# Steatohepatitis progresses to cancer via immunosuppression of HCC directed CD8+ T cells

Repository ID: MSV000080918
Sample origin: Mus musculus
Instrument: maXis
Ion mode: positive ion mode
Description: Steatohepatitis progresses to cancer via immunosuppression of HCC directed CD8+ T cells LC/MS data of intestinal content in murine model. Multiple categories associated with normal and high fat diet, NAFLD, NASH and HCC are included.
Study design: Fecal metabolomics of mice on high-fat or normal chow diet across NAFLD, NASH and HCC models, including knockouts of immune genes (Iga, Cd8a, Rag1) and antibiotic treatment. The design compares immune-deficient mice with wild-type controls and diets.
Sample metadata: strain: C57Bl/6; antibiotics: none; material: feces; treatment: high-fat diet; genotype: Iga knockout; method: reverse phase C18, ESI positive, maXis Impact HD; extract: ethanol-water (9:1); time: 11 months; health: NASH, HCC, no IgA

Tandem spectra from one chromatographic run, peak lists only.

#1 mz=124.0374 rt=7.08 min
strong (>30%): 124.0368
medium (5-30%): 79.0402
weak (<5%): 80.0457 113.9617

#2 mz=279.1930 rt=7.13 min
strong (>30%): 81.0699 91.0533 93.0693 95.0761 109.1018 133.0957 136.9274 154.9381 184.0673 210.9650 240.1012 257.1015 270.1455 271.1325

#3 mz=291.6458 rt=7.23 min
strong (>30%): 88.0366 136.9278 139.0311 184.0753 240.0957 270.1422 273.1055 283.1362
medium (5-30%): 82.0767 112.9887 118.0759 163.0439 165.1565 191.1407

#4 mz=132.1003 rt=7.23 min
strong (>30%): 86.0931 132.0988
weak (<5%): 86.0703 113.9606

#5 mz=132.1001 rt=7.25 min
strong (>30%): 86.0938 132.1007
medium (5-30%): 87.0966
weak (<5%): 102.9418 109.0253 112.0259

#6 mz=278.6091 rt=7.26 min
strong (>30%): 86.0943 118.0663 125.0032 161.1349 184.0729 205.0863 235.0511 243.1391 248.0560 259.1385 268.1296 269.1039 273.0066
medium (5-30%): 92.0550

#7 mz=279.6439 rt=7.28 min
strong (>30%): 86.0930 104.1042 118.9186 124.9985 154.9392 172.9500 184.0718 190.9627 199.9741 228.9813 240.0992
medium (5-30%): 198.9690 210.9695 269.9855

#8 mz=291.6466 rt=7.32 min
strong (>30%): 86.0946 104.1043 162.9445 172.9483 184.0723 198.9621 228.9756 240.0991
medium (5-30%): 105.1098 124.9971 153.0104 180.9572 216.9793 253.0673

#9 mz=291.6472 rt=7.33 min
strong (>30%): 86.0926 104.1017 118.9189 131.0007 136.9291 154.9404 180.9575 184.0710 198.9668 210.9701 216.9778 240.0976 253.1035 283.1430

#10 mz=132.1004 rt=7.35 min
strong (>30%): 86.0929 132.1005
medium (5-30%): 87.0956 121.0403
weak (<5%): 90.0493

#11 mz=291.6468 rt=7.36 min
strong (>30%): 104.1041 112.9861 136.9336 154.9408 180.9590 184.0750 210.9679
medium (5-30%): 79.0499 102.1340 139.0354 167.0366 216.9736 258.0710 275.1371

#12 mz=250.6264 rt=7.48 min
strong (>30%): 118.9172 136.9275 172.9556 190.9605
medium (5-30%): 84.0764 119.0820 130.0853 154.9414 161.9677 171.0636 204.1826 211.9755 233.0819 248.0213

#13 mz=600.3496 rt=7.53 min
strong (>30%): 122.0580 188.0915 516.3087 564.3271 600.3474
medium (5-30%): 152.0681 206.1027 220.0357 276.0618 517.3117 518.3231 546.3223 565.3353 582.3445

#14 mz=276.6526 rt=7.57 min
strong (>30%): 81.0664 104.1070 106.0054 131.0858 156.0993 167.0417 170.9111 177.0506 181.0119 184.0715 188.9279 199.0896 228.9766 239.2471

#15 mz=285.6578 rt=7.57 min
strong (>30%): 85.0995 104.1001 154.9411 184.0750 224.1073 228.9773 277.1535
medium (5-30%): 118.9173 139.0294 162.9482 172.9451 192.9554 272.9973 281.8391

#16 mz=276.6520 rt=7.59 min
strong (>30%): 86.0938 88.9673 95.0821 97.1035 118.9206 160.9085 181.9559 184.0754 196.1145 225.1333 232.0760 235.0791 244.0014 270.9627

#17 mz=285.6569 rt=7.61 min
strong (>30%): 112.9899 184.0749 268.2995 277.1545
medium (5-30%): 104.1064 118.9176 162.9443 167.0474 180.9577 216.9713 228.9765 269.2947 276.8481 277.0508

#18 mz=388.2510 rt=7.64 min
strong (>30%): 126.0199 388.2538
medium (5-30%): 95.0838 128.0137 135.1120 263.2369 386.3355
weak (<5%): 165.1243

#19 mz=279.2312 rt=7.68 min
strong (>30%): 279.2318
medium (5-30%): 81.0676 95.0831 96.0846 118.9190 119.0801 125.0015 135.1156 184.0737 223.1690 226.1308 240.0966 265.2167 269.1535

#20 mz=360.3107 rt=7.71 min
strong (>30%): 264.2681 282.2794 342.2998 360.3117
medium (5-30%): 102.0555 265.2553 270.2805 283.2800 300.2886 306.2757 324.2903 325.2874 343.3063 358.3260

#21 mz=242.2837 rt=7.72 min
strong (>30%): 242.2855
medium (5-30%): 127.0776 127.1523 136.9520 153.1319 158.0098 205.1924 218.1455 221.1181 227.1490 229.9517
weak (<5%): 142.0155 156.9788 223.0587

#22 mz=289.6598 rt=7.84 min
strong (>30%): 104.1040 184.0730 237.9900 240.0990 256.0029
medium (5-30%): 85.0974 86.0942 118.9126 170.9101 240.0323 242.2447 253.9580 257.2435 286.0223

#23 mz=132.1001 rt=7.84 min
strong (>30%): 86.0929 132.1003
medium (5-30%): 87.0965
weak (<5%): 99.5086

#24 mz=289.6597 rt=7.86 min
strong (>30%): 114.0951 161.0303 172.9647 181.0248 184.0535 184.0774 188.9088 214.9370 237.9912 238.9824 240.1005 244.1396 256.0056 265.2471

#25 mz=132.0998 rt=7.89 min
strong (>30%): 86.0938 132.0993
medium (5-30%): 87.0951 119.0342
weak (<5%): 75.0608 109.0246 117.8381

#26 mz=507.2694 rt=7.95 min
strong (>30%): 507.2694
medium (5-30%): 176.9905 184.0722 195.0014 313.2751 327.2886 339.2909 492.3465 504.3444
weak (<5%): 104.1017 340.2934 365.3047 379.2407 504.2840

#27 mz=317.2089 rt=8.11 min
strong (>30%): 317.2070
weak (<5%): 99.0807 158.9566 166.9346 172.9444 225.1084 231.1375 241.1385 245.2276 257.1488 282.2869 284.1562 300.2867 315.2277

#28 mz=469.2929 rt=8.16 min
strong (>30%): 155.0094 229.0474 469.2942
medium (5-30%): 97.0988 98.9815 173.0188 297.2805 395.2575
weak (<5%): 156.0113 230.0499

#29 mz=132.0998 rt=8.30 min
strong (>30%): 86.0938 132.1008
weak (<5%): 88.0388

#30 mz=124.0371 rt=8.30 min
strong (>30%): 124.0381
medium (5-30%): 83.0579 97.0253
